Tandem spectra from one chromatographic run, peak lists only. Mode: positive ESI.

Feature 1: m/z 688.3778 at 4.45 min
- VERY STRONG, over 70%: 417.715
- STRONG, 30 to 70%: 136.077 / 418.217 / 483.791 / 484.285 / 499.248 / 533.321
- MEDIUM, 10 to 30%: 235.142 / 418.724 / 420.265 / 420.290 / 420.758 / 450.235 / 499.749 / 519.326 / 533.827 / 614.848 / 615.352

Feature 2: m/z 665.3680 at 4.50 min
- VERY STRONG, over 70%: 173.130
- STRONG, 30 to 70%: 201.126
- MEDIUM, 10 to 30%: 120.081 / 129.105 / 136.079 / 174.132 / 260.199 / 428.286 / 429.281 / 591.344 / 659.023 / 665.375
- WEAK, up to 10%: 199.183 / 442.259 / 443.259 / 493.751 / 589.318 / 631.831

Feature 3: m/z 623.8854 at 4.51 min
- VERY STRONG, over 70%: 622.025
- MEDIUM, 10 to 30%: 187.147
- WEAK, up to 10%: 171.114 / 185.092 / 188.155 / 215.137 / 225.076 / 240.135 / 286.131 / 446.261 / 551.306 / 591.310 / 616.600

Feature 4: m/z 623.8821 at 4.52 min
- VERY STRONG, over 70%: 622.026
- STRONG, 30 to 70%: 187.145
- WEAK, up to 10%: 86.120 / 185.096 / 188.149 / 215.137 / 235.113 / 243.139 / 252.134 / 357.173 / 540.007 / 566.978 / 571.311

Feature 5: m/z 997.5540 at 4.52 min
- VERY STRONG, over 70%: 997.545
- MEDIUM, 10 to 30%: 274.104 / 482.723
- WEAK, up to 10%: 366.147 / 706.264 / 738.781 / 755.030 / 774.732 / 798.031 / 885.839 / 902.884 / 914.888 / 915.292 / 926.115 / 994.352 / 995.412 / 995.461 / 996.013

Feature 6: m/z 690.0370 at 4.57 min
- VERY STRONG, over 70%: 215.138
- MEDIUM, 10 to 30%: 585.329
- WEAK, up to 10%: 199.179 / 216.143 / 244.136 / 287.110 / 468.243 / 486.255 / 552.333 / 569.324 / 576.277 / 577.281 / 585.789 / 586.317 / 634.827 / 635.335 / 684.359 / 684.697

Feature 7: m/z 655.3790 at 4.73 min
- VERY STRONG, over 70%: 359.174
- STRONG, 30 to 70%: 212.104 / 442.264 / 472.256 / 509.270 / 571.325 / 622.355
- MEDIUM, 10 to 30%: 228.130 / 246.089 / 325.187 / 341.214 / 360.177 / 440.287 / 443.267 / 444.262 / 543.332 / 554.307 / 572.334

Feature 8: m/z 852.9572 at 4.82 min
- VERY STRONG, over 70%: 852.951
- STRONG, 30 to 70%: 736.899
- MEDIUM, 10 to 30%: 187.113 / 197.111 / 215.141 / 225.088 / 233.117 / 237.100 / 346.194 / 615.327 / 617.941 / 666.360 / 680.857 / 714.439 / 737.399 / 737.423 / 794.418 / 805.211

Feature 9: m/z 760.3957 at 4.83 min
- VERY STRONG, over 70%: 760.395
- MEDIUM, 10 to 30%: 110.069 / 120.098 / 184.072 / 245.142 / 418.221 / 472.732 / 527.883 / 633.965 / 641.927 / 641.995 / 660.304 / 693.706 / 703.359 / 705.234 / 751.046 / 751.359 / 758.780

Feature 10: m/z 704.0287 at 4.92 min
- VERY STRONG, over 70%: 202.083 / 349.148 / 704.027
- STRONG, 30 to 70%: 86.099 / 120.083 / 157.062 / 174.086 / 182.081 / 235.112 / 247.146 / 331.140 / 350.148 / 698.696
- MEDIUM, 10 to 30%: 233.133 / 321.156 / 660.866 / 697.688 / 698.058

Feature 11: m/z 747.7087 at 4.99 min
- VERY STRONG, over 70%: 747.707
- STRONG, 30 to 70%: 246.089
- MEDIUM, 10 to 30%: 104.056 / 229.066 / 333.121 / 463.163 / 703.382
- WEAK, up to 10%: 235.103 / 435.172 / 448.221 / 462.184 / 480.193 / 481.187 / 637.324 / 660.373 / 704.377 / 716.897 / 741.706

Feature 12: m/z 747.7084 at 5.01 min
- VERY STRONG, over 70%: 246.091 / 747.704
- STRONG, 30 to 70%: 104.056
- MEDIUM, 10 to 30%: 149.076 / 218.097 / 229.068 / 315.114 / 333.118 / 435.180 / 463.175 / 579.285 / 606.549 / 668.782 / 698.166 / 703.369 / 704.371 / 733.856 / 741.705

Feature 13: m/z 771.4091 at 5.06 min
- VERY STRONG, over 70%: 771.408
- MEDIUM, 10 to 30%: 86.099 / 768.622
- WEAK, up to 10%: 187.140 / 375.222 / 385.690 / 479.875 / 586.740 / 652.336 / 665.766 / 682.753 / 695.361 / 701.575 / 706.840 / 719.722 / 723.792 / 746.397 / 768.345

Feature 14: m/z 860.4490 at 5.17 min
- VERY STRONG, over 70%: 381.174 / 777.907 / 851.942
- STRONG, 30 to 70%: 363.169 / 494.261 / 614.321 / 778.408 / 852.430 / 860.453
- MEDIUM, 10 to 30%: 216.101 / 267.135 / 477.240 / 604.809 / 670.364 / 670.873 / 708.382 / 778.911 / 852.945

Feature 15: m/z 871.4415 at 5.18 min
- VERY STRONG, over 70%: 871.438
- STRONG, 30 to 70%: 860.452
- MEDIUM, 10 to 30%: 216.099 / 381.170 / 494.261 / 495.260 / 735.115 / 777.887 / 778.412 / 778.901 / 851.450 / 852.417
- WEAK, up to 10%: 428.223 / 548.281 / 763.711 / 837.446 / 850.129 / 860.988

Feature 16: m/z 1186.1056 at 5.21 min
- VERY STRONG, over 70%: 401.203
- STRONG, 30 to 70%: 502.248 / 589.284
- MEDIUM, 10 to 30%: 402.200 / 503.244 / 1186.111
- WEAK, up to 10%: 302.127 / 401.255 / 403.215 / 504.268 / 590.272 / 702.358 / 715.292 / 721.595 / 783.622 / 874.402 / 1071.267 / 1106.322

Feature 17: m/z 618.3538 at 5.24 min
- VERY STRONG, over 70%: 86.102 / 231.170
- STRONG, 30 to 70%: 87.115 / 120.081 / 213.154 / 234.132 / 390.172 / 390.695 / 487.320 / 501.670 / 503.261 / 519.214 / 519.261 / 552.812 / 553.812 / 584.982 / 593.672 / 607.341

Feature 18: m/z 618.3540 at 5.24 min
- VERY STRONG, over 70%: 231.168 / 390.181 / 520.214
- STRONG, 30 to 70%: 136.081 / 140.071 / 185.166 / 232.173 / 281.994 / 424.237 / 488.247 / 503.258 / 504.270 / 504.781 / 552.241 / 552.802 / 553.315 / 584.258 / 594.167

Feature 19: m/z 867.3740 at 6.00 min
- VERY STRONG, over 70%: 453.167
- STRONG, 30 to 70%: 454.166
- MEDIUM, 10 to 30%: 455.164
- WEAK, up to 10%: 101.077 / 129.105 / 136.085 / 187.142 / 215.133 / 343.219 / 437.187 / 447.176 / 456.178 / 603.520 / 604.541 / 605.546 / 669.833 / 722.396 / 761.124

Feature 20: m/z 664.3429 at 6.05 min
- VERY STRONG, over 70%: 437.189
- MEDIUM, 10 to 30%: 366.148 / 438.193
- WEAK, up to 10%: 84.086 / 98.990 / 141.107 / 169.104 / 186.079 / 187.141 / 351.220 / 450.191 / 453.242 / 456.212 / 466.254 / 529.232 / 573.044 / 595.079 / 607.309

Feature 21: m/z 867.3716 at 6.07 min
- VERY STRONG, over 70%: 453.165
- MEDIUM, 10 to 30%: 454.170 / 455.167
- WEAK, up to 10%: 437.189 / 603.530

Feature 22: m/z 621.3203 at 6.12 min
- VERY STRONG, over 70%: 249.159
- STRONG, 30 to 70%: 129.106 / 139.035 / 283.023 / 285.084 / 288.842 / 289.116 / 300.173 / 305.092 / 357.670 / 476.072 / 481.215 / 521.177 / 525.953 / 563.252 / 576.080 / 601.690 / 615.637

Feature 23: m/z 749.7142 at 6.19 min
- VERY STRONG, over 70%: 184.072
- STRONG, 30 to 70%: 249.157 / 277.153 / 605.547 / 606.553 / 746.602
- MEDIUM, 10 to 30%: 136.081 / 203.111 / 242.150 / 392.288 / 400.232 / 424.251 / 437.186 / 471.266 / 606.608 / 611.547 / 676.885 / 747.573

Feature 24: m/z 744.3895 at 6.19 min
- VERY STRONG, over 70%: 184.075
- STRONG, 30 to 70%: 605.550
- MEDIUM, 10 to 30%: 120.080 / 603.543 / 606.544
- WEAK, up to 10%: 211.096 / 317.142 / 348.194 / 467.280 / 532.574 / 539.262 / 590.671 / 671.416 / 674.015 / 682.207 / 712.897 / 741.444 / 742.574

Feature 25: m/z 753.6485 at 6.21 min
- VERY STRONG, over 70%: 136.078
- STRONG, 30 to 70%: 187.144 / 283.130 / 343.195
- MEDIUM, 10 to 30%: 101.073 / 102.082 / 183.063 / 184.072 / 215.138 / 337.099 / 389.303 / 508.282 / 518.257 / 596.570 / 611.532 / 613.551 / 646.093 / 685.117

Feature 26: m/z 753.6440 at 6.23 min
- VERY STRONG, over 70%: 136.077 / 187.145
- STRONG, 30 to 70%: 120.070 / 283.129 / 343.195
- MEDIUM, 10 to 30%: 101.073 / 104.057 / 215.141 / 242.145 / 284.129 / 295.109 / 298.174 / 344.195 / 361.268 / 396.171 / 414.170 / 437.189 / 691.606

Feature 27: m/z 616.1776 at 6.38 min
- VERY STRONG, over 70%: 616.174
- MEDIUM, 10 to 30%: 264.267 / 557.162 / 558.165 / 614.180
- WEAK, up to 10%: 104.108 / 138.059 / 149.062 / 199.117 / 235.168 / 250.166 / 367.938 / 445.073 / 445.144 / 459.275 / 501.369 / 505.612 / 555.163

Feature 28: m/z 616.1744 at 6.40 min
- VERY STRONG, over 70%: 616.175
- STRONG, 30 to 70%: 557.162
- MEDIUM, 10 to 30%: 558.162
- WEAK, up to 10%: 136.076 / 138.057 / 144.064 / 252.260 / 264.262 / 293.021 / 334.228 / 471.230 / 475.235 / 479.186 / 543.145 / 555.170 / 558.405 / 559.162 / 614.170

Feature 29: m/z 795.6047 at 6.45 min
- VERY STRONG, over 70%: 184.074
- STRONG, 30 to 70%: 606.556
- MEDIUM, 10 to 30%: 605.541 / 607.549 / 608.555
- WEAK, up to 10%: 101.096 / 129.109 / 185.077 / 185.102 / 185.129 / 186.079 / 215.138 / 231.054 / 267.268 / 340.309 / 590.326 / 624.304 / 648.713

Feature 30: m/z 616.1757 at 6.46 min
- VERY STRONG, over 70%: 616.175
- STRONG, 30 to 70%: 557.161
- MEDIUM, 10 to 30%: 558.164
- WEAK, up to 10%: 264.266 / 498.148 / 543.179 / 555.160 / 556.164 / 559.168 / 614.175

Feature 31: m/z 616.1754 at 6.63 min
- VERY STRONG, over 70%: 616.175
- STRONG, 30 to 70%: 557.162
- MEDIUM, 10 to 30%: 558.165
- WEAK, up to 10%: 498.148 / 555.164 / 559.167 / 614.181

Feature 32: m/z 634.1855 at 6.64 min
- VERY STRONG, over 70%: 616.175
- STRONG, 30 to 70%: 617.181
- MEDIUM, 10 to 30%: 557.159 / 616.276 / 632.170
- WEAK, up to 10%: 184.073 / 197.047 / 207.098 / 245.054 / 252.259 / 321.169 / 456.237 / 489.238 / 498.166 / 556.156 / 615.229 / 618.184 / 631.267

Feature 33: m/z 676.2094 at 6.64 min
- VERY STRONG, over 70%: 616.178
- STRONG, 30 to 70%: 617.182
- MEDIUM, 10 to 30%: 184.075
- WEAK, up to 10%: 120.969 / 136.077 / 331.229 / 462.285 / 498.158 / 521.143 / 522.140 / 558.165 / 596.163 / 613.354 / 614.183 / 615.180 / 618.190 / 634.198 / 656.173

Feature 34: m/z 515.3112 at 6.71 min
- VERY STRONG, over 70%: 459.243
- STRONG, 30 to 70%: 104.111
- MEDIUM, 10 to 30%: 313.277 / 460.254 / 515.305
- WEAK, up to 10%: 109.105 / 123.044 / 129.101 / 149.084 / 151.077 / 197.081 / 225.076 / 363.925 / 367.193 / 416.224 / 419.423 / 495.549 / 504.348

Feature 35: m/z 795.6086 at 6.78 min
- VERY STRONG, over 70%: 184.073
- STRONG, 30 to 70%: 606.553
- MEDIUM, 10 to 30%: 607.551 / 608.564
- WEAK, up to 10%: 109.110 / 185.078 / 195.007 / 265.253 / 508.374 / 529.243 / 572.607 / 585.268 / 605.545 / 606.179 / 741.530 / 795.611

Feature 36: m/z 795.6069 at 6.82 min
- VERY STRONG, over 70%: 184.074
- MEDIUM, 10 to 30%: 606.550 / 607.550
- WEAK, up to 10%: 185.074 / 266.261 / 408.181 / 590.235 / 605.560 / 608.562 / 655.555

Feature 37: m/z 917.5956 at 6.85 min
- VERY STRONG, over 70%: 480.306
- STRONG, 30 to 70%: 438.297 / 482.263 / 482.356
- MEDIUM, 10 to 30%: 104.106 / 204.144 / 339.287 / 377.136 / 439.290 / 462.295 / 481.174 / 481.303 / 481.356 / 483.267 / 504.359 / 545.340 / 603.534 / 706.316

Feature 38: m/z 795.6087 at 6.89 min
- VERY STRONG, over 70%: 184.074
- STRONG, 30 to 70%: 606.549
- MEDIUM, 10 to 30%: 607.554
- WEAK, up to 10%: 107.092 / 185.080 / 494.260 / 603.542 / 605.546 / 608.580 / 653.549

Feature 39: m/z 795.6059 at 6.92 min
- VERY STRONG, over 70%: 184.073
- MEDIUM, 10 to 30%: 185.075 / 606.552 / 607.561
- WEAK, up to 10%: 124.999 / 151.077 / 235.138 / 341.304 / 605.541 / 608.546 / 653.545 / 795.603

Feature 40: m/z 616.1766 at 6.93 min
- VERY STRONG, over 70%: 616.176
- STRONG, 30 to 70%: 264.267 / 557.157
- MEDIUM, 10 to 30%: 138.057 / 558.161
- WEAK, up to 10%: 86.101 / 144.064 / 168.069 / 196.967 / 265.267 / 282.291 / 283.289 / 366.139 / 422.266 / 444.177 / 483.248 / 520.516 / 614.179

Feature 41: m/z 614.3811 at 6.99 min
- VERY STRONG, over 70%: 138.058 / 264.268
- STRONG, 30 to 70%: 168.068
- MEDIUM, 10 to 30%: 126.058 / 139.056 / 144.068 / 147.123 / 214.135 / 215.136 / 265.273 / 282.160 / 338.127 / 366.137 / 367.220 / 369.143 / 520.514 / 521.512 / 612.347

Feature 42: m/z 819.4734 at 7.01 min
- VERY STRONG, over 70%: 421.229
- STRONG, 30 to 70%: 184.072 / 422.234
- WEAK, up to 10%: 113.103 / 137.056 / 185.078 / 321.140 / 358.742 / 423.240 / 477.222 / 555.374 / 605.551 / 631.557 / 632.572 / 633.572 / 647.849 / 666.956 / 816.681

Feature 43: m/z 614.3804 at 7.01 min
- VERY STRONG, over 70%: 138.057 / 168.069 / 204.085 / 265.274 / 366.142 / 520.512
- STRONG, 30 to 70%: 166.087 / 252.265 / 264.270 / 365.136 / 490.500 / 502.497
- MEDIUM, 10 to 30%: 217.116 / 229.118 / 239.101 / 282.272 / 386.268 / 520.676

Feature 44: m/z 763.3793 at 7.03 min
- VERY STRONG, over 70%: 421.228
- STRONG, 30 to 70%: 184.074
- MEDIUM, 10 to 30%: 422.237 / 577.513
- WEAK, up to 10%: 138.057 / 185.075 / 264.270 / 321.142 / 365.130 / 366.139 / 423.236 / 578.520 / 625.519 / 760.571 / 761.591

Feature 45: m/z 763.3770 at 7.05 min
- VERY STRONG, over 70%: 421.231
- MEDIUM, 10 to 30%: 184.073 / 422.233
- WEAK, up to 10%: 185.076 / 264.266 / 321.144 / 365.134 / 366.139 / 423.237

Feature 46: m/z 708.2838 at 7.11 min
- VERY STRONG, over 70%: 184.074 / 365.134
- MEDIUM, 10 to 30%: 366.134
- WEAK, up to 10%: 95.036 / 119.089 / 120.090 / 123.080 / 130.040 / 137.063 / 193.072 / 201.025 / 253.103 / 280.257 / 314.271 / 340.280 / 367.136 / 408.211 / 593.310

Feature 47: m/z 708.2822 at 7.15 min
- VERY STRONG, over 70%: 365.134
- STRONG, 30 to 70%: 184.075
- MEDIUM, 10 to 30%: 366.137
- WEAK, up to 10%: 86.101 / 185.073 / 186.076 / 194.078 / 287.132 / 299.173 / 339.093 / 341.300 / 342.290 / 367.139 / 419.175 / 469.291 / 506.345 / 551.329 / 591.015

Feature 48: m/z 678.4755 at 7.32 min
- VERY STRONG, over 70%: 184.074
- MEDIUM, 10 to 30%: 124.999 / 133.088 / 236.250 / 551.332
- WEAK, up to 10%: 159.138 / 175.114 / 185.075 / 216.095 / 240.136 / 313.275 / 314.269 / 420.226 / 422.090 / 423.324 / 435.296 / 439.199 / 633.336

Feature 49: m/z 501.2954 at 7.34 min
- VERY STRONG, over 70%: 461.263
- MEDIUM, 10 to 30%: 443.250 / 462.270
- WEAK, up to 10%: 280.084 / 341.302 / 495.235

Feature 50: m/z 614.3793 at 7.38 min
- VERY STRONG, over 70%: 138.056 / 264.267
- STRONG, 30 to 70%: 168.065 / 520.504
- MEDIUM, 10 to 30%: 104.111 / 126.060 / 186.077 / 204.088 / 265.269 / 366.135 / 502.497 / 504.510 / 521.508
- WEAK, up to 10%: 139.060 / 144.064 / 184.075 / 323.143 / 367.141

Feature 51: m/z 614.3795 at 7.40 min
- VERY STRONG, over 70%: 138.056 / 264.267
- STRONG, 30 to 70%: 168.066 / 204.086 / 520.505
- MEDIUM, 10 to 30%: 126.058 / 186.076 / 265.267 / 282.276 / 366.132 / 502.493 / 503.502 / 521.507
- WEAK, up to 10%: 104.107 / 109.038 / 139.067 / 144.070 / 504.517

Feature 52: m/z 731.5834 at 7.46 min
- VERY STRONG, over 70%: 184.074
- STRONG, 30 to 70%: 339.290
- MEDIUM, 10 to 30%: 337.273
- WEAK, up to 10%: 185.078 / 265.251 / 307.294 / 338.280 / 340.290 / 341.292 / 367.315 / 464.306 / 587.531 / 589.563

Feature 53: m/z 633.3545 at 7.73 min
- VERY STRONG, over 70%: 633.355
- MEDIUM, 10 to 30%: 365.099
- WEAK, up to 10%: 139.057 / 186.069 / 261.031 / 264.277 / 265.149 / 279.155 / 319.234 / 320.224 / 361.006 / 366.262 / 451.779 / 464.100 / 471.306 / 542.297 / 553.121 / 614.168

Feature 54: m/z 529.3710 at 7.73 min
- VERY STRONG, over 70%: 529.372
- MEDIUM, 10 to 30%: 341.304 / 511.359
- WEAK, up to 10%: 151.079 / 176.157 / 269.135 / 280.203 / 291.155 / 298.143 / 308.259 / 311.143 / 337.147 / 354.299 / 385.308 / 464.301 / 499.318 / 512.361 / 513.342

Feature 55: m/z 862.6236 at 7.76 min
- VERY STRONG, over 70%: 603.538
- STRONG, 30 to 70%: 184.072 / 604.540 / 605.544
- MEDIUM, 10 to 30%: 252.268 / 264.270 / 269.173 / 400.246 / 464.350 / 502.510 / 521.520 / 599.514 / 600.521 / 601.514 / 704.866
- WEAK, up to 10%: 307.182 / 520.500 / 860.517

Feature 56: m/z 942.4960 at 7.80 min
- VERY STRONG, over 70%: 366.140 / 657.229
- STRONG, 30 to 70%: 204.092 / 520.508
- MEDIUM, 10 to 30%: 168.066 / 186.074 / 274.096 / 292.104 / 293.110 / 367.141 / 521.510 / 528.217 / 569.211 / 658.242 / 659.233 / 660.242 / 732.266 / 844.612

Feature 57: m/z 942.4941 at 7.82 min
- VERY STRONG, over 70%: 366.137 / 520.504 / 657.230
- STRONG, 30 to 70%: 204.086 / 658.242
- MEDIUM, 10 to 30%: 186.081 / 274.093 / 275.094 / 292.101 / 367.149 / 521.504 / 528.196 / 538.510 / 569.218 / 731.267 / 844.616
- WEAK, up to 10%: 539.535 / 683.563

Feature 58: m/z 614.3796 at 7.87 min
- VERY STRONG, over 70%: 138.056 / 264.267
- STRONG, 30 to 70%: 168.066 / 204.087 / 520.504
- MEDIUM, 10 to 30%: 126.056 / 186.077 / 265.272 / 282.277 / 366.136 / 502.492 / 521.507
- WEAK, up to 10%: 139.064 / 144.070 / 169.069 / 252.264 / 490.494 / 504.531

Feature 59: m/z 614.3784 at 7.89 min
- VERY STRONG, over 70%: 138.056 / 264.267
- STRONG, 30 to 70%: 168.065 / 204.087 / 520.505
- MEDIUM, 10 to 30%: 126.057 / 186.077 / 265.270 / 366.137 / 502.493 / 521.509
- WEAK, up to 10%: 144.066 / 252.267 / 282.279 / 367.138 / 490.501 / 503.493 / 504.507

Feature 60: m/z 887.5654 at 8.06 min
- VERY STRONG, over 70%: 341.303 / 627.535 / 629.545
- STRONG, 30 to 70%: 184.074 / 283.017 / 628.534
- MEDIUM, 10 to 30%: 630.552
- WEAK, up to 10%: 93.076 / 108.095 / 163.152 / 185.136 / 212.110 / 299.225 / 484.259 / 607.557 / 626.523 / 698.396 / 799.531

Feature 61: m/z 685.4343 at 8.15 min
- VERY STRONG, over 70%: 184.072 / 685.434
- WEAK, up to 10%: 123.116 / 138.059 / 146.075 / 169.055 / 252.270 / 265.277 / 267.122 / 295.160 / 411.163 / 443.353 / 462.795 / 497.273 / 501.408 / 520.507 / 554.339 / 609.401

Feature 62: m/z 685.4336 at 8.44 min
- VERY STRONG, over 70%: 685.435
- STRONG, 30 to 70%: 184.073
- WEAK, up to 10%: 141.079 / 144.080 / 149.135 / 185.074 / 195.139 / 241.153 / 247.215 / 251.118 / 337.105 / 337.286 / 366.133 / 496.266 / 498.268 / 552.329 / 608.385 / 609.393

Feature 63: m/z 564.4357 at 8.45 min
- VERY STRONG, over 70%: 104.110 / 564.431
- STRONG, 30 to 70%: 184.075
- MEDIUM, 10 to 30%: 86.101 / 125.001 / 562.421 / 562.512
- WEAK, up to 10%: 105.074 / 105.115 / 143.013 / 185.084 / 205.171 / 218.082 / 240.097 / 256.948 / 456.197 / 505.329 / 548.435

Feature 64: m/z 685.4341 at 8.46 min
- VERY STRONG, over 70%: 184.074 / 685.433
- MEDIUM, 10 to 30%: 496.273
- WEAK, up to 10%: 93.070 / 104.109 / 123.043 / 147.144 / 189.091 / 206.063 / 209.077 / 325.166 / 326.174 / 497.283 / 552.332 / 553.338 / 608.383 / 609.391 / 667.868

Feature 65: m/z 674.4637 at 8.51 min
- VERY STRONG, over 70%: 184.076
- MEDIUM, 10 to 30%: 149.059 / 267.120
- WEAK, up to 10%: 103.067 / 123.044 / 125.000 / 203.183 / 211.139 / 223.089 / 323.195 / 379.237 / 381.255 / 456.286 / 471.247 / 531.403 / 536.518 / 671.385 / 672.584

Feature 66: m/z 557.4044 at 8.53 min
- VERY STRONG, over 70%: 557.407
- MEDIUM, 10 to 30%: 539.411
- WEAK, up to 10%: 197.153 / 223.097 / 243.093 / 245.140 / 259.136 / 337.199 / 339.169 / 354.334 / 365.153 / 371.346 / 372.249 / 389.344 / 443.396 / 514.398 / 540.403 / 542.377

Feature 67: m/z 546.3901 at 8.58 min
- VERY STRONG, over 70%: 374.380
- STRONG, 30 to 70%: 375.383 / 392.387
- MEDIUM, 10 to 30%: 91.057 / 119.089 / 231.212 / 250.259 / 263.124 / 528.392 / 546.392
- WEAK, up to 10%: 80.982 / 163.170 / 165.088 / 195.011 / 277.141 / 290.287 / 393.391 / 472.347

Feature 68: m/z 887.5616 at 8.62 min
- VERY STRONG, over 70%: 627.534
- STRONG, 30 to 70%: 184.075 / 341.306 / 629.546
- MEDIUM, 10 to 30%: 269.226 / 283.016 / 625.508 / 628.532 / 630.562 / 828.477 / 887.565
- WEAK, up to 10%: 217.166 / 234.167 / 341.342 / 342.310 / 361.275 / 613.413 / 631.554

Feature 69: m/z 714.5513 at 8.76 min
- VERY STRONG, over 70%: 184.073
- MEDIUM, 10 to 30%: 666.483 / 703.569
- WEAK, up to 10%: 86.102 / 185.077 / 542.496 / 575.500 / 577.517 / 655.460 / 667.484 / 704.571 / 714.554

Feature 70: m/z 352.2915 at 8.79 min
- VERY STRONG, over 70%: 184.074
- STRONG, 30 to 70%: 264.267
- MEDIUM, 10 to 30%: 265.274
- WEAK, up to 10%: 80.055 / 86.103 / 88.080 / 98.985 / 125.006 / 143.011 / 149.055 / 149.131 / 185.091 / 225.101 / 233.116 / 237.147 / 273.879 / 293.183 / 350.178

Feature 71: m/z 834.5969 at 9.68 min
- VERY STRONG, over 70%: 184.074
- STRONG, 30 to 70%: 492.475
- MEDIUM, 10 to 30%: 236.236 / 264.267 / 834.594
- WEAK, up to 10%: 146.985 / 185.077 / 237.235 / 361.273 / 474.468 / 475.469 / 493.478 / 649.518 / 651.528 / 653.554 / 775.527 / 816.583 / 832.575

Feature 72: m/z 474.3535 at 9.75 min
- VERY STRONG, over 70%: 361.192
- STRONG, 30 to 70%: 249.069 / 305.131 / 362.198
- MEDIUM, 10 to 30%: 306.134 / 363.196 / 417.251
- WEAK, up to 10%: 123.082 / 145.109 / 206.121 / 291.196 / 361.102 / 418.254 / 472.443

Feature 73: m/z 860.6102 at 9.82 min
- VERY STRONG, over 70%: 184.074
- STRONG, 30 to 70%: 518.492
- MEDIUM, 10 to 30%: 207.998 / 262.251 / 263.251 / 385.272 / 387.301 / 519.489
- WEAK, up to 10%: 125.002 / 139.113 / 185.075 / 503.401 / 526.298 / 842.577 / 856.707 / 857.576 / 857.713 / 858.605

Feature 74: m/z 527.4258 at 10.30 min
- VERY STRONG, over 70%: 527.430
- WEAK, up to 10%: 106.074 / 119.091 / 295.145

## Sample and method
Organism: Homo sapiens
Acquired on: maXis
Preparation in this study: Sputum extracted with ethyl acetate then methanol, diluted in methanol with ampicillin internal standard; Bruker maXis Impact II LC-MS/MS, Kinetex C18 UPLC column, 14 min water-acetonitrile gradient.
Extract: ethyl acetate and methanol
Method: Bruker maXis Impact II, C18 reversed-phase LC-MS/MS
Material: sputum
Clinical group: cystic fibrosis
Project: Longitudinal CF Sputum Samples
